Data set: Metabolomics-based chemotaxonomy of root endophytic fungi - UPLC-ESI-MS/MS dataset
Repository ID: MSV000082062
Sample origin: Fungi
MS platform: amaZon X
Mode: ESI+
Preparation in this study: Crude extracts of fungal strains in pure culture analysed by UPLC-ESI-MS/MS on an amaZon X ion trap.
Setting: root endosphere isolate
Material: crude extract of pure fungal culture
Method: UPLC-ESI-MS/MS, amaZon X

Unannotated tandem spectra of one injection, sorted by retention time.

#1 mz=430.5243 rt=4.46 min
Large (> 50 %): 234.118	267.139	398.287	412.304 | Medium (15–50 %): 193.009	207.066	220.051	223.133	235.111	249.222	394.121	395.327	413.221	415.243 | Small (≤ 15 %): 157.083	164.154	167.153	169.036	183.098	204.200	208.054	251.132	310.095	354.276	369.077	388.116	399.231	404.494

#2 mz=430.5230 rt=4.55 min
Large (> 50 %): 267.063	369.906	412.250	413.132	415.134 | Medium (15–50 %): 219.120	221.102	234.977	249.065	296.021	299.998	304.054	310.134	327.148	346.996	371.084	371.901	384.273	386.081	388.029	389.907	393.078	395.107	398.187	399.237	411.137	414.211	415.338

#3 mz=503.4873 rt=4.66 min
Large (> 50 %): 221.064	443.057	466.022	485.967 | Medium (15–50 %): 154.991	177.056	281.053	305.035	335.129	336.925	368.035	428.148	440.117	441.873	456.789	458.111	459.167	467.130	467.697	468.075	468.275	474.525	480.366	483.887	484.145	485.120	485.396	487.117

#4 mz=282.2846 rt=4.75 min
Large (> 50 %): 247.182	265.182 | Medium (15–50 %): 111.144	135.075	193.064	205.013	245.134	249.094	262.035	263.163 | Small (≤ 15 %): 107.053	128.116	137.041	139.095	147.093	149.079	151.059	163.044	177.025	191.178	203.095	216.991	221.058	222.983	246.125	248.154	264.024	266.241

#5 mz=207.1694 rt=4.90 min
Large (> 50 %): 165.121	187.012	187.915	189.053	190.084 | Medium (15–50 %): 131.053	135.178	148.920	159.084	160.029	163.049	165.959	169.115	177.053	178.966 | Small (≤ 15 %): 170.959

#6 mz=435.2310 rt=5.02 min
Large (> 50 %): 228.964	373.942	416.219	417.113	418.111 | Medium (15–50 %): 222.957	265.101	266.163	280.179	339.114	353.035	359.998	371.146	373.035	374.982	376.247	377.963	391.022	398.012	399.071	400.037	401.068	403.997	405.216	416.868	417.264	417.812	419.050

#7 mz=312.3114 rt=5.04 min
Large (> 50 %): 145.063	177.071	293.101 | Medium (15–50 %): 143.084	145.996	162.011	163.031	178.087	188.007	205.058	211.195	219.121	237.005	249.220	252.027	254.998	257.171	266.194	267.204	267.999	274.939	276.981	285.073	292.030	294.047	294.884	295.133	298.084

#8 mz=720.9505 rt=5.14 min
Large (> 50 %): 574.303 | Medium (15–50 %): 412.272	575.320	576.289	704.406 | Small (≤ 15 %): 394.302	395.392	413.305	414.327	655.923	683.038	683.803	702.327	705.485

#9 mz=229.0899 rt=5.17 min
Large (> 50 %): 181.071	209.164 | Medium (15–50 %): 154.102	186.854	208.894	211.054	226.959 | Small (≤ 15 %): 116.147	136.084	148.990	172.960	182.056

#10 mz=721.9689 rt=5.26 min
Large (> 50 %): 704.396 | Medium (15–50 %): 705.338 | Small (≤ 15 %): 396.306	558.380	574.395	576.333	577.287	704.640	705.547	706.371	720.345

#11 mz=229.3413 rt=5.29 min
Large (> 50 %): 149.068	173.066	209.126 | Medium (15–50 %): 102.096	118.995	161.001	181.144	183.085	184.968	200.932	206.241	211.055 | Small (≤ 15 %): 135.178	137.114	139.053	145.021	154.897	167.100	171.068	186.951	201.094	206.972	210.047	224.866	227.778

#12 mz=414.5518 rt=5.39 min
Large (> 50 %): 396.304 | Medium (15–50 %): 343.245	344.208	398.293	399.264 | Small (≤ 15 %): 126.090	131.082	141.135	150.171	155.064	156.999	157.120	169.116	178.165	183.110	195.089	197.077	211.021	234.172	235.104	236.202	253.111	356.261	395.127	397.188	398.070	400.318	404.152

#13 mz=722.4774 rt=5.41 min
Large (> 50 %): 720.406 | Medium (15–50 %): 574.329	575.352	704.400 | Small (≤ 15 %): 394.315	396.237	412.308	413.344	414.209	576.298	577.368	579.973	657.043	657.898	659.082	662.338	663.349	684.971	685.963	686.874	687.158	702.003	702.355	703.416	705.350	706.375

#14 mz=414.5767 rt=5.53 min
Large (> 50 %): 395.143	397.145 | Medium (15–50 %): 309.133	343.202	361.162	379.207	396.078	396.381	398.115 | Small (≤ 15 %): 184.127	235.018	237.147	244.959	263.133	276.074	301.040	302.993	315.077	321.191	327.067	351.210	352.073	355.021	367.060	371.975	385.038	387.168	398.280

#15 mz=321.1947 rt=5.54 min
Large (> 50 %): 303.104 | Medium (15–50 %): 304.152 | Small (≤ 15 %): 189.025	190.039	193.010	207.004	259.095	262.068	277.068	278.135	283.116	285.093	286.055	301.197	302.749

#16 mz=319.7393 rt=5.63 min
Large (> 50 %): 283.091	301.086 | Medium (15–50 %): 231.034	302.088 | Small (≤ 15 %): 187.081	189.041	203.037	204.997	215.077	217.041	231.981	232.998	235.026	249.043	255.075	256.113	257.136	265.061	267.032	284.082

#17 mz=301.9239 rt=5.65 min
Large (> 50 %): 283.077 | Medium (15–50 %): 265.056	284.087 | Small (≤ 15 %): 177.097	187.026	189.075	203.004	215.041	217.029	219.098	227.049	233.078	241.073	255.096	256.134	257.093	266.129

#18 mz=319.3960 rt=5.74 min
Large (> 50 %): 301.086 | Medium (15–50 %): 283.075	302.102 | Small (≤ 15 %): 163.059	193.034	205.039	217.072	231.034	232.072	241.160	248.988	255.097	257.129	259.101	265.037	266.985	275.142	284.055	299.118

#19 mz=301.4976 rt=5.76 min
Large (> 50 %): 283.080 | Medium (15–50 %): 189.012 | Small (≤ 15 %): 161.014	174.987	176.954	187.043	203.053	204.923	207.098	215.005	217.033	219.046	225.075	227.015	230.977	241.058	243.031	255.123	256.148	256.996	259.058	265.071	266.062	282.025	284.077

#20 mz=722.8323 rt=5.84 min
Large (> 50 %): 704.369 | Medium (15–50 %): 378.259	396.326	576.284	705.396 | Small (≤ 15 %): 379.221	397.266	399.334	414.335	416.364	438.277	482.292	483.157	525.251	526.294	560.326	577.379	578.302	615.106	636.070	685.130	686.177	687.080	703.147	704.814	706.138	706.430	720.295

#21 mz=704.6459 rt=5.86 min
Large (> 50 %): 558.345 | Medium (15–50 %): 396.276	559.360 | Small (≤ 15 %): 365.323	378.301	393.057	397.255	412.086	413.168	414.803	454.105	482.556	499.209	560.412	571.160	640.056	659.942	662.102	665.430	667.038	668.147	669.987	670.301	674.319	685.118	686.118	687.050	697.616

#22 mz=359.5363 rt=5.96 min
Large (> 50 %): 315.122 | Medium (15–50 %): 316.111	341.155 | Small (≤ 15 %): 258.989	342.123	343.028

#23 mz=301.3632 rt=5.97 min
Large (> 50 %): 283.080 | Medium (15–50 %): 257.111	265.085	284.099 | Small (≤ 15 %): 133.118	174.995	176.969	187.055	201.054	213.024	215.056	217.055	219.022	227.043	231.033	233.050	241.076	245.050	255.084	256.163	259.049

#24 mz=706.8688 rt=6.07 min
Large (> 50 %): 560.354 | Medium (15–50 %): 398.284	561.312 | Small (≤ 15 %): 366.302	380.255	399.232	400.368	562.300

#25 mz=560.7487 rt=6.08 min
Large (> 50 %): 398.297 | Medium (15–50 %): 380.285	399.294 | Small (≤ 15 %): 177.991	253.020	339.335	366.259	367.366	368.178	381.263	440.365

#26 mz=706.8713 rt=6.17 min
Large (> 50 %): 560.340 | Medium (15–50 %): 398.307	561.347 | Small (≤ 15 %): 380.295	399.322	562.333

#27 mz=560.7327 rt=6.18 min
Large (> 50 %): 398.301 | Medium (15–50 %): 380.291	399.282 | Small (≤ 15 %): 157.068	253.127	339.385	366.287	367.282	381.357	397.397	400.284	544.010	544.991	550.668

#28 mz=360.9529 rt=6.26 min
Large (> 50 %): 315.109 | Medium (15–50 %): 316.110 | Small (≤ 15 %): 287.053	295.084	300.834	317.075	341.068	342.102	343.060	344.092

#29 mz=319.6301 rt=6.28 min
Large (> 50 %): 301.112 | Medium (15–50 %): 231.045	257.127	283.115 | Small (≤ 15 %): 149.033	161.027	175.024	189.036	201.058	204.995	217.092	233.000	245.109	249.038	255.047	258.137	265.105	267.065	275.170	284.094	285.098	300.104	302.078	303.112

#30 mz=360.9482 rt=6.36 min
Large (> 50 %): 315.126	341.073 | Medium (15–50 %): 316.090	342.079	343.078 | Small (≤ 15 %): 227.147	271.010	301.048	317.187	323.100	325.118	344.209	359.123

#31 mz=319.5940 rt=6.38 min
Large (> 50 %): 283.082	301.095 | Medium (15–50 %): 257.110	265.070	277.124	302.089 | Small (≤ 15 %): 149.045	167.021	175.079	177.020	189.048	193.064	201.071	205.010	215.042	231.040	237.035	241.062	243.074	249.011	255.095	259.129	266.057	278.136	284.095	299.065	300.106	303.079

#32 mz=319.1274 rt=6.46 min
Large (> 50 %): 283.094	299.094	301.100 | Medium (15–50 %): 255.068	265.068	277.083	284.061	302.069 | Small (≤ 15 %): 161.021	175.028	177.023	189.031	191.035	201.089	204.969	213.065	217.040	219.040	231.030	243.041	257.117	259.079	266.064	266.932	271.083	273.090	281.074	300.091

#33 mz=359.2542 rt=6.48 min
Large (> 50 %): 341.066 | Medium (15–50 %): 268.994	271.007	342.013 | Small (≤ 15 %): 155.047	193.080	211.004	231.053	241.305	280.959	281.248	288.042	297.030	299.153	299.741	300.898	310.084	312.988	314.158	315.190	315.983	320.959	323.028	323.271	324.170	339.126	339.994	348.124

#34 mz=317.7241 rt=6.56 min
Large (> 50 %): 267.033	299.078 | Medium (15–50 %): 231.041	249.044	281.061	300.053 | Small (≤ 15 %): 187.057	203.049	205.006	213.064	215.077	217.038	219.007	231.987	241.050	243.038	245.045	250.053	253.063	255.086	257.064	263.071	268.013	271.078	273.155	282.036	283.056	301.099

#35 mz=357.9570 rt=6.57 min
Large (> 50 %): 268.985	339.069 | Medium (15–50 %): 340.123	341.145 | Small (≤ 15 %): 180.919	195.053	230.022	243.087	250.920	251.081	269.953	291.210	299.172	313.032	315.080	320.212	321.047	338.178

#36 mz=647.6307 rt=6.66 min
Large (> 50 %): 603.292	629.307 | Medium (15–50 %): 557.303	585.284	601.364	604.266	619.341	630.310 | Small (≤ 15 %): 472.274	500.342	501.282	506.349	516.297	534.198	558.318	575.290	576.348	583.295	586.327	602.388	605.345	611.282	612.283	620.314	628.081	631.314

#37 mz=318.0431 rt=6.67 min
Large (> 50 %): 283.071	301.084 | Medium (15–50 %): 231.045	299.064 | Small (≤ 15 %): 125.110	187.029	193.026	200.983	203.061	204.961	215.044	217.054	239.015	245.078	247.040	249.045	255.081	257.098	258.103	258.996	265.076	267.042	271.115	281.053	300.061

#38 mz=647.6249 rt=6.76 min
Large (> 50 %): 603.304	629.314 | Medium (15–50 %): 557.312	585.216	601.263	604.236	619.423	628.012	630.028	630.263 | Small (≤ 15 %): 347.970	391.113	472.036	485.998	500.278	533.894	549.012	558.241	581.955	584.165	585.856	586.192	605.225	611.197	612.099	620.316	630.975	631.203

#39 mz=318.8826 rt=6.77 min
Large (> 50 %): 299.072 | Medium (15–50 %): 283.084	300.096	301.094 | Small (≤ 15 %): 193.003	205.031	215.094	217.052	229.059	231.058	239.085	243.069	245.018	249.047	255.136	257.070	261.006	265.084	267.039	271.133	273.110	279.043	281.080	282.119	284.125	302.095

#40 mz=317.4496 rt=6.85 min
Large (> 50 %): 299.045 | Medium (15–50 %): 231.012	249.024	267.043	273.059	281.048 | Small (≤ 15 %): 187.057	189.023	205.031	215.045	217.100	232.069	247.074	249.976	253.156	255.054	257.037	259.027	263.027	268.009	275.109	280.089	282.068	283.027	297.041	298.051	300.107	301.078

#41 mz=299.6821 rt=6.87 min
Large (> 50 %): 281.074 | Medium (15–50 %): 187.033	231.006	263.099	282.052 | Small (≤ 15 %): 107.084	174.903	202.970	205.046	214.963	217.022	224.964	227.119	229.065	231.948	232.984	237.078	239.045	240.080	240.858	241.124	243.008	253.083	255.011	257.063	265.071	266.058	271.029

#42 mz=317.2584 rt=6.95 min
Large (> 50 %): 205.025	257.018	299.072 | Medium (15–50 %): 125.101	192.979	231.019	239.048	246.990	255.124	264.959	275.053	281.063	300.101 | Small (≤ 15 %): 205.980	217.028	219.051	221.014	229.022	240.078	243.034	249.033	253.089	258.008	259.082	263.044	273.059	282.051	297.082

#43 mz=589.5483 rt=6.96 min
Large (> 50 %): 322.141	393.174 | Medium (15–50 %): 209.094	323.152	381.189 | Small (≤ 15 %): 181.095	210.107	268.091	294.046	365.270	382.172	394.160	476.192	571.420

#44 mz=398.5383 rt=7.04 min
Large (> 50 %): 159.046	253.178	327.241	328.248	383.272 | Medium (15–50 %): 117.046	126.147	129.062	131.107	133.161	145.117	150.993	157.007	157.207	169.098	171.101	173.152	185.115	197.152	200.964	211.056	215.210	271.189	310.897	319.084	355.272	368.199	382.269

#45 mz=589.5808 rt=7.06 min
Large (> 50 %): 322.129	393.165 | Medium (15–50 %): 209.058	323.151	381.180 | Small (≤ 15 %): 181.142	182.085	210.073	268.069	293.805	294.066	324.068	382.240	392.391	394.117	471.181	476.266	571.226

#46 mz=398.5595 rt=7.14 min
Large (> 50 %): 327.281	379.144 | Medium (15–50 %): 126.139	127.953	129.134	136.999	157.055	169.075	183.212	197.023	214.928	258.888	310.988	328.303	342.106	369.240	370.091	380.161	382.278	383.134 | Small (≤ 15 %): 155.121	158.053	171.111	254.303	256.120	339.275	368.173	380.990

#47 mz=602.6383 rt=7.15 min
Large (> 50 %): 437.242 | Medium (15–50 %): 438.242 | Small (≤ 15 %): 349.227	350.294	351.230	377.088	377.316	378.256	395.177	397.178	419.310	439.237	455.236	456.319	522.287	566.266	567.364	584.275

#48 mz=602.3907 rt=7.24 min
Large (> 50 %): 436.243 | Medium (15–50 %): 351.220	352.222	435.243	437.232 | Small (≤ 15 %): 272.066	322.221	349.219	350.243	353.212	391.208	392.233	395.237	418.236	438.177	455.195	583.189	584.367

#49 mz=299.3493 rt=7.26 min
Large (> 50 %): 281.070 | Medium (15–50 %): 243.045	257.098 | Small (≤ 15 %): 135.083	164.943	177.058	185.070	186.993	199.097	203.011	211.002	213.104	215.028	216.995	225.097	227.032	229.067	231.027	235.212	239.082	240.995	253.061	255.112	263.078	271.103	279.248	280.047	282.074

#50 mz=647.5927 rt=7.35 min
Large (> 50 %): 603.269	629.286 | Medium (15–50 %): 557.345	585.249	586.307	601.286	604.280	619.293	630.292	631.288 | Small (≤ 15 %): 419.324	420.278	421.252	479.378	480.245	481.217	500.280	506.291	558.255	575.266	576.231	584.317	587.237	602.296	605.243	611.229	620.340	628.089

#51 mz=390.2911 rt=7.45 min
Large (> 50 %): 372.165 | Medium (15–50 %): 191.120	332.206	342.180	344.201	354.168	360.195	362.180	371.119	373.137 | Small (≤ 15 %): 144.034	161.167	170.062	173.162	184.089	188.061	192.117	200.048	203.129	221.145	306.041	333.259	343.112	345.152	353.109	355.155	361.117	363.151
